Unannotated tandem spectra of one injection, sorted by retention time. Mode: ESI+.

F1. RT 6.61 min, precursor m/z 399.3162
85.0287 100
95.0834 27
139.0092 27
167.0334 27
194.9357 25
213.0897 23
224.9807 30
239.2329 25
296.2898 39
309.0915 32

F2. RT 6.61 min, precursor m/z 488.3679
177.0540 18
267.1251 17
313.2851 30
314.2697 23
322.8886 16
428.9737 20
439.2006 20
443.2509 26
455.4179 14
488.3676 100

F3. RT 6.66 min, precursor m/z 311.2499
137.1305 66
149.1006 61
149.1371 58
176.9847 55
189.1187 82
211.1078 68
251.0920 58
272.1204 82
295.2643 68
309.1354 100

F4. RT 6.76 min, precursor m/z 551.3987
149.0146 6
206.1261 13
243.1577 5
337.2061 17
374.2594 100
374.7610 44
375.2656 14
376.2610 8
394.7798 7
395.2787 6

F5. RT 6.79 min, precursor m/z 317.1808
105.0348 22
137.0312 10
149.0607 62
164.0379 9
189.0467 9
261.1168 11
277.2097 10
307.8361 9
310.1490 10
317.1795 100

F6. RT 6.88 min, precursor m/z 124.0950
84.0605 100
91.9527 76

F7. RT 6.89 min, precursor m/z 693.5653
86.0991 8
184.0735 8
326.3077 16
531.8928 8
550.5228 10
551.5361 7
552.5375 100
553.5401 57
554.5460 7
691.4667 17

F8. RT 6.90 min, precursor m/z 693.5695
357.1768 6
534.5165 10
550.5266 23
552.3372 7
552.5396 100
553.4909 7
553.5421 33
554.5350 12
691.4644 15
691.5180 7

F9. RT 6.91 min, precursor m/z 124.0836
116.9693 100

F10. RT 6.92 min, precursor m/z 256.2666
117.0241 7
122.0594 7
139.1136 11
151.0952 7
162.1128 13
188.0075 12
190.0013 17
215.0943 8
219.2148 8
256.2641 100

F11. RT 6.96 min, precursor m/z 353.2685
82.9447 10
123.0838 5
184.0715 13
189.0070 12
208.2077 6
290.8896 6
331.2533 6
331.3155 7
332.2927 6
353.2693 100

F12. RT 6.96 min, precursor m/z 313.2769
147.0845 9
149.0635 28
153.1185 9
181.1594 16
230.1460 9
231.9207 9
293.1266 11
308.6724 9
311.2579 19
313.2736 100

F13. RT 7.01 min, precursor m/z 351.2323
145.0837 6
166.0871 7
184.0763 17
277.1109 8
277.1713 7
295.2071 9
313.1986 16
332.2930 7
349.2126 13
351.2319 100

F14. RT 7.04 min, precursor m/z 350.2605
95.0834 6
131.0020 7
149.0160 8
231.1437 7
239.2386 10
240.2461 10
313.2806 11
331.2212 30
332.2334 7
350.2599 100

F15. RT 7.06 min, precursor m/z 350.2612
109.1006 9
131.0011 8
149.0137 8
223.0584 10
239.2410 10
313.2089 16
313.2691 17
314.2245 9
331.2108 10
350.2590 100

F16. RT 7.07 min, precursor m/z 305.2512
93.0703 9
95.0863 12
121.1022 15
131.0874 13
167.1098 17
179.1049 10
203.1414 10
245.2247 11
247.1015 9
305.2493 100

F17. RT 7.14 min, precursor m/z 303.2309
83.0875 9
109.0996 11
113.0586 9
221.0697 8
237.2303 9
242.0023 9
245.2345 9
275.1626 9
287.2513 9
303.2296 100

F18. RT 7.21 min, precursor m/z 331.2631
79.0561 13
107.0779 9
149.0611 11
149.0993 10
207.1383 14
269.2431 14
329.1515 15
329.1876 14
329.2436 10
331.2619 100

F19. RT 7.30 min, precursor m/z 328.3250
125.0241 7
149.0602 7
191.0013 6
207.1231 7
255.1254 7
291.2025 8
299.1920 7
311.3032 23
324.9216 7
328.3236 100

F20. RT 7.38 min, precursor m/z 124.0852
80.0510 6
91.9495 4
124.0884 100

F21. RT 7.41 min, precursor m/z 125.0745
84.9597 100
102.9699 57
108.0464 70
116.9727 50
122.0249 57

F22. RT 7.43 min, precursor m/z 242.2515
85.1013 51
173.1000 40
219.9856 34
227.1752 43
229.9356 53
242.2496 100

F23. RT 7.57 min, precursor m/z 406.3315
165.1243 6
175.0033 8
225.0042 6
325.1943 7
339.2194 13
357.2317 6
360.3258 17
387.1631 6
404.3240 10
406.3284 100

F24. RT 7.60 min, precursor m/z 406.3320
99.0838 10
149.0852 6
166.0618 6
184.0759 24
255.1048 7
265.2688 6
320.9750 7
360.2774 7
360.3253 24
406.3267 100

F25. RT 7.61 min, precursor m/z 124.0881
80.0507 3
83.0615 2
84.0442 2
84.0593 2
115.9632 2
116.9733 4
124.0873 100

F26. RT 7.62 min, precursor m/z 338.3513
83.0893 65
95.0743 43
156.1806 43
163.0406 53
179.1837 73
209.0809 100
261.2535 53
290.8904 51
321.3143 67
336.2258 59

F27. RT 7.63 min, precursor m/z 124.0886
83.0612 2
84.0555 2
107.0604 5
124.0888 100

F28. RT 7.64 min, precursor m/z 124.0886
83.0633 2
107.0569 3
116.9695 1
121.0047 2
122.0155 2
124.0876 100

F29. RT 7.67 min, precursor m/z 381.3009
99.1168 6
109.1012 18
184.0889 7
253.1246 5
303.3069 7
317.2555 7
327.8038 5
333.2341 7
349.2299 5
381.2979 100

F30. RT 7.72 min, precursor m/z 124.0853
83.0625 3
124.0870 100

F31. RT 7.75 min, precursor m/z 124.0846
83.0624 6
84.0440 2
116.9739 5
124.0873 100

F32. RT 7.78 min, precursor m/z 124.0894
80.0530 1
83.0607 5
96.0553 1
101.9495 2
124.0864 100

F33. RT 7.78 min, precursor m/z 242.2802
121.1006 100

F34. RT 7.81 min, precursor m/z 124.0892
83.0615 3
84.0490 1
96.9663 2
107.0590 1
124.0882 100

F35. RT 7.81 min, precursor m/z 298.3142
83.0864 7
128.9228 8
149.1083 6
184.1419 6
195.1149 8
223.1830 10
247.2005 8
256.2719 11
257.1963 10
298.3111 100

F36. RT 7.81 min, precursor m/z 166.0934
84.0452 10
104.9941 15
124.0865 100
148.0856 13
149.0867 16
150.0643 12

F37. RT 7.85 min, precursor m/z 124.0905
83.0602 3
92.0597 1
94.0658 1
116.9698 3
124.0877 100

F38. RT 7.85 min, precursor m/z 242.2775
85.1004 83
99.1149 41
128.9549 48
184.8895 100
231.9093 43

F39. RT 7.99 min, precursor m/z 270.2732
109.0620 29
131.0868 25
230.1072 23
230.1443 100
240.2689 36

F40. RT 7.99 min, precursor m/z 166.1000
80.9489 6
112.0577 8
124.0657 5
124.0875 100
125.0803 11
126.1423 9
131.0779 8
147.0909 7
148.0880 5
166.0981 57

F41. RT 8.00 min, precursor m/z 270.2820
83.0913 7
85.1018 6
99.1147 5
125.0293 8
135.0487 6
220.1857 6
227.1260 6
230.1362 6
237.8300 5
270.2784 100

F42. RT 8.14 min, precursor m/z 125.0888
82.0692 67
83.0610 100
115.9632 40

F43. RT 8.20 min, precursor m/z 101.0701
89.0085 11
95.9526 8
101.0707 100

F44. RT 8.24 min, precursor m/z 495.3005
90.9774 6
133.0650 3
184.0740 8
286.9955 4
325.7580 5
346.7982 4
379.8676 4
437.2416 4
493.2270 6
495.2983 100

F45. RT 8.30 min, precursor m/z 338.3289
135.1212 63
184.8863 68
195.1741 42
198.8746 48
265.1711 48
268.9869 42
282.2781 92
283.2879 52
303.3026 58
321.3083 100

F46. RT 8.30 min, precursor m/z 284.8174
85.1017 67
90.9777 63
177.1677 65
179.0829 60
194.8683 73
204.1245 65
212.8758 58
216.9153 63
248.2447 55
279.9023 100

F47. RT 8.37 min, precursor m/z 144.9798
117.9765 5
121.9662 100
131.9284 5
131.9623 11
135.9718 4
144.9809 29

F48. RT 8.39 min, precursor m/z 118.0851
90.0931 5
112.9545 5
118.0861 100

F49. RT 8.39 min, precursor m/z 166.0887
82.0506 7
107.0635 11
120.0803 5
124.0874 100
125.0769 15
126.1164 5
149.0844 8

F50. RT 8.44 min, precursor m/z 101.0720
83.0863 13
98.0079 17
101.0719 100

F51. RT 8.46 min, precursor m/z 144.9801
85.0396 12
121.9676 100
122.9675 7
131.9589 16
132.9665 4
144.9805 18

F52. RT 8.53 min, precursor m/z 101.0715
89.0023 16
101.0716 100

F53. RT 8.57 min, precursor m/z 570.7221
87.0437 11
184.8903 14
233.0802 12
266.2932 11
410.7538 10
545.0826 10
568.3950 10
568.5383 10
568.5827 23
570.7185 100

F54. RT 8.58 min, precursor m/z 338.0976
95.0865 29
169.0336 23
177.1095 49
184.8894 28
204.8889 24
226.9415 25
252.8775 26
259.1358 25
336.2153 25
338.1013 100

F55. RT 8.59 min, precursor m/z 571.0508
80.9486 5
186.1253 11
233.0040 6
282.2801 7
302.2135 8
407.0619 5
532.2751 6
532.3494 6
568.5720 5
571.0546 100

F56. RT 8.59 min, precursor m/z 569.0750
96.9222 58
117.0910 100
140.0769 97
186.1210 60
282.2742 97
299.3117 53
300.3027 55
310.3124 70
420.3422 53
554.4364 57

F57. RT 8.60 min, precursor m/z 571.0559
81.0302 6
169.0393 4
186.1276 10
200.9521 5
267.1802 7
300.2878 5
446.7182 5
568.5045 5
568.5616 8
571.0556 100

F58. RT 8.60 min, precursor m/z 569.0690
81.0292 64
186.1249 100
235.0278 96
272.8121 66
284.8094 91
365.1797 68
371.2260 91
389.2549 79
427.3118 83
546.9004 74

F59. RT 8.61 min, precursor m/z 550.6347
120.0973 2
175.1387 3
215.8587 2
226.9361 3
233.1768 2
282.2739 5
298.3451 8
299.3568 3
547.3741 2
550.6286 100

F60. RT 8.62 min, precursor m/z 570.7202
117.0940 4
175.1329 4
184.8901 6
233.1764 8
247.8305 5
300.2943 4
527.0151 3
561.0901 3
568.5671 10
570.7219 100

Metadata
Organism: Homo sapiens
Acquired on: impact
Preparation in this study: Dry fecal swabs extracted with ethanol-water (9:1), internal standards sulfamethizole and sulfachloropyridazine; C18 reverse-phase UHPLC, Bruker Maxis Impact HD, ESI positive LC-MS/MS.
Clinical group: healthy
Extract: ethanol-water (9:1)
Method: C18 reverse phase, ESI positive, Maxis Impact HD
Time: day 2
Material: feces
Study: Malawi Legume Study
Keywords: Stool, metabolomics
MassIVE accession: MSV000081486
